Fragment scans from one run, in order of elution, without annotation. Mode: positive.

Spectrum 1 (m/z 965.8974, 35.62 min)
m/z	abundance
683.5419	12
685.3990	13
709.3712	11
887.7391	12
890.8381	13
892.8459	14
895.2526	15
897.8234	12
903.0781	9
904.7345	15
905.6829	13
906.5339	52
907.4725	26
908.0820	11
917.0657	28
918.6939	64
920.9275	10
922.2689	23
924.8162	15
926.9700	49
929.7608	33
930.4700	35
931.0700	10
932.0858	11
933.7458	19
935.8887	100
936.6660	62
941.4854	16
942.2238	57
945.7413	29
946.5113	59
948.4870	39
950.7433	58
951.7136	37
953.6964	74
954.4066	21

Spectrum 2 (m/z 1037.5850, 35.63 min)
m/z	abundance
920.1666	29
931.3241	15
956.7521	12
957.5577	8
959.0271	8
963.5989	8
964.8623	18
966.8906	19
968.5480	9
972.7888	8
976.0051	8
978.3663	38
979.1310	20
980.3391	9
981.2311	8
989.5477	13
990.5520	11
991.3358	9
994.0145	12
995.1840	20
995.8840	8
997.0002	18
997.8995	28
998.5745	10
1001.9768	9
1002.7380	15
1004.3643	9
1007.8156	100
1008.4757	58
1013.6646	47
1014.7469	10
1017.8850	48
1019.7233	40
1022.3308	65
1023.3820	14
1025.4429	13

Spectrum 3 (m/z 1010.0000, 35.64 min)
m/z	abundance
796.6970	16
907.9092	18
919.8413	13
922.1190	22
928.5266	17
936.8469	17
939.1415	48
945.5785	18
950.1250	37
950.9414	86
951.8335	27
956.1610	12
962.1929	40
963.2727	26
965.1003	16
966.1675	25
966.8020	15
967.5811	12
970.7025	72
971.8033	22
973.6135	18
974.5544	19
975.8811	15
977.6982	24
978.9050	22
980.1459	83
980.7865	55
985.8383	62
986.5820	55
989.8480	41
990.5775	34
994.2240	36
994.9017	60
995.6082	38
997.7437	100
1000.0588	26

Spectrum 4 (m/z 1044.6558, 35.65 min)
m/z	abundance
780.4887	13
782.5386	24
790.4343	11
792.6116	23
798.5522	4
800.4750	10
802.6066	8
810.4579	3
908.2822	8
951.0586	6
955.9604	4
957.0723	5
966.3262	3
976.3373	100
984.3813	3
986.1199	13
995.8058	3
997.6628	4
1000.6060	11
1001.3057	5
1005.2699	12
1007.5947	6
1008.8182	15
1014.7632	12
1015.5918	4
1018.7126	6
1020.7518	18
1021.6711	5
1024.7040	7
1027.2708	10
1029.5410	24
1030.3143	12
1032.6078	10

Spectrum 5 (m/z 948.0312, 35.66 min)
m/z	abundance
663.3909	37
687.6765	14
729.6339	11
810.7274	14
862.6642	9
867.3755	9
875.2816	14
888.3171	13
889.1390	33
889.9993	13
897.9421	14
899.1169	24
900.6418	15
901.2692	15
904.3347	17
907.9381	13
908.7460	22
909.7296	20
910.5057	13
912.5040	13
915.3043	10
916.3953	13
918.0703	54
918.8552	89
921.6664	13
924.1564	100
924.9813	14
925.8845	12
926.9146	9
928.1190	39
928.8013	21
930.1555	37
932.8594	92
933.9880	37
935.5512	37
936.4632	42

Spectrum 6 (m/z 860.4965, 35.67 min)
m/z	abundance
640.4369	7
670.6345	14
724.7443	11
764.8018	6
765.8914	9
792.6066	24
793.6537	6
799.1664	12
801.5176	8
802.2973	7
805.0980	6
811.8012	15
812.8768	8
814.5986	14
816.7805	10
819.1795	7
821.3116	19
823.4507	6
824.8213	13
825.7946	12
826.5627	14
829.4896	12
831.0797	68
832.5587	8
836.3795	12
837.4590	30
840.3082	19
841.0599	27
842.3417	6
842.9869	11
845.6503	100
846.6626	28
848.1837	41
848.8553	50
850.6420	10
852.0511	8

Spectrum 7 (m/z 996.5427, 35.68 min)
m/z	abundance
707.3014	8
719.2640	6
729.6061	6
790.5492	6
804.4916	5
869.9268	4
882.9181	5
889.1478	5
902.4220	5
910.6547	8
916.3765	5
922.0509	4
929.1978	11
934.7823	18
938.1803	10
940.6260	12
944.7249	5
946.4426	22
950.9094	10
957.7190	12
961.9060	10
965.5698	5
966.4093	19
967.4934	19
972.7306	12
973.6750	14
974.9019	17
976.0264	23
976.8894	35
978.7461	16
981.4165	100
982.1729	20
984.4086	26
985.2321	6
987.2620	9
988.1395	6

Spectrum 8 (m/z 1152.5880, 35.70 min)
m/z	abundance
742.5679	14
787.6493	14
877.3435	22
940.1498	15
947.5507	20
983.5992	34
1003.1168	32
1008.7622	28
1014.5211	14
1015.5243	35
1022.7064	29
1038.6528	12
1049.6783	24
1052.0839	12
1055.8475	18
1072.0677	23
1076.1740	30
1083.7812	81
1094.8469	14
1101.7087	15
1105.8036	52
1106.4996	41
1107.2421	17
1109.3831	19
1118.0079	75
1122.7448	17
1123.3765	27
1124.2109	42
1127.5526	29
1128.9375	100
1129.6937	16
1131.8818	37
1133.2383	48
1135.0012	88
1137.2949	81
1144.2837	12

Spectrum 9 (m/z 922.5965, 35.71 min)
m/z	abundance
710.0894	13
723.7804	24
745.6629	19
760.6967	15
765.7907	12
767.5464	14
818.9520	40
822.8292	13
828.8657	17
831.5926	17
843.6722	15
851.3364	18
853.9608	12
858.3276	43
864.9081	13
876.5687	14
881.2988	23
883.4255	23
885.9558	11
887.9717	24
893.4935	60
894.2092	20
897.3500	21
898.5746	42
899.3950	49
902.3754	70
905.0322	91
907.2355	26
907.8597	71
908.7001	67
909.3399	56
910.4597	100
911.3029	73
912.3438	36
913.5717	29
916.4370	15

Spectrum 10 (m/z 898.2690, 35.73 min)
m/z	abundance
283.2516	14
410.3038	19
571.1257	16
661.6669	44
714.5818	18
753.1924	23
761.0350	18
761.9864	36
770.9817	18
771.8102	19
777.4592	17
778.9301	24
792.5750	55
799.1888	25
801.6542	21
807.0123	43
818.7035	21
824.9557	21
829.9103	17
831.6221	15
838.7870	47
844.3959	45
847.5386	22
852.7148	29
863.8560	22
866.0633	37
868.9649	52
872.3450	44
873.1477	31
877.0038	19
878.6506	27
880.7224	100
883.0652	15
886.2108	57
890.9900	14
892.1103	37

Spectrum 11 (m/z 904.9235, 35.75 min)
m/z	abundance
547.3928	10
572.3522	17
598.5240	9
665.5515	16
689.3882	10
701.9889	8
721.4941	9
735.6736	10
748.0048	19
763.2333	8
795.4133	17
800.0029	10
803.9645	24
804.8777	10
814.9094	11
836.3132	51
837.5682	15
841.9732	15
855.9783	29
858.6987	93
859.7710	23
861.8177	13
868.6799	16
870.6832	28
875.0394	46
875.6959	11
880.5373	19
881.6714	17
882.3379	32
883.0681	25
886.4278	24
887.6296	100
889.8777	47
893.9584	18
896.6253	15
898.8234	34

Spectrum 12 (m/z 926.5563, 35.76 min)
m/z	abundance
526.1093	17
559.5507	16
624.3492	20
711.8022	66
725.5394	18
728.6068	35
731.9512	18
738.5347	33
764.6008	38
766.9098	50
780.4981	49
784.6694	28
792.1815	35
797.5768	100
811.5784	19
813.2588	22
824.8616	35
837.1151	35
837.9479	45
840.4825	15
849.9529	17
856.8544	48
859.1066	81
863.1257	43
880.5222	15
882.6132	43
889.7711	14
893.9379	39
895.8022	32
904.4621	51
907.3110	44
909.0281	96
909.7795	17
911.2430	70
912.2078	30
917.0809	66

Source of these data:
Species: Echinacea purpurea
Acquired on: LTQ XL
Run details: material: cone extract
Dataset: Analysis of botanicals and botanical supplements by LC-MS/MS-based molecular networking: approaches for annotating plant metabolites and authentication
Accession: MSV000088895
